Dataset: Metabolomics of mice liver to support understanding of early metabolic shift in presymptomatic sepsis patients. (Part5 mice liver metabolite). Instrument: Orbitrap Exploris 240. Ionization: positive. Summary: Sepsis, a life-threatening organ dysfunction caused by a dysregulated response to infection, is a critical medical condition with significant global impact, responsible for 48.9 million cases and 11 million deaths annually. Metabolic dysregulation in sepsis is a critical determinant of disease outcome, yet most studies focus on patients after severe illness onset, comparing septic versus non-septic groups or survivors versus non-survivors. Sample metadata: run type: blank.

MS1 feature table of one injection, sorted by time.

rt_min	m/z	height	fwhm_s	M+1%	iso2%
1.39	85.028	2.4e5	3	-	-
1.39	66.116	1.7e5	3	-	-
1.39	66.115	1.4e5	3	-	-
1.39	68.129	1.3e5	3	-	-
1.39	193.151	1.3e5	3	-	-
1.39	294.884	7.9e4	5	-	-
1.39	271.093	7.4e4	4	-	-
1.39	146.938	7.3e4	48	-	-
1.40	74.953	7.0e4	5	-	-
1.40	126.055	6.9e4	177	-	-
1.40	355.289	6.3e4	5	-	-
1.41	265.889	5.3e4	266	-	-
1.43	129.998	2.4e4	7	-	-
1.45	250.901	1.8e4	18	-	-
1.46	439.785	2.3e4	12	-	-
1.47	252.144	8.7e4	4	-	-
1.51	217.884	2.1e4	15	-	-
1.54	177.956	2.3e5	11	-	-
1.54	134.961	1.7e5	26	-	-
1.54	400.800	1.1e5	100	16	13
1.54	252.897	1.1e5	28	-	-
1.54	460.830	9.6e4	11	-	-
1.54	96.982	9.6e4	154	-	-
1.54	112.051	9.2e4	3	-	-
1.54	461.830	6.0e4	9	-	-
1.54	98.980	3.7e4	154	-	-
1.54	389.808	3.5e4	10	-	-
1.54	280.905	3.4e4	18	-	-
1.54	158.977	2.9e4	4	-	-
1.54	70.048	2.8e4	14	-	-
1.54	479.853	2.8e4	9	-	-
1.54	280.890	2.7e4	28	-	-
1.54	399.804	2.3e4	33	-	-
1.54	71.049	2.0e4	18	-	-
1.54	127.039	1.9e4	87	-	-
1.54	293.899	1.8e4	17	-	-
1.56	252.144	2.5e5	4	-	-
1.56	163.940	2.5e5	4	-	-
1.56	172.992	2.2e5	26	-	-
1.56	484.828	1.9e5	8	-	-
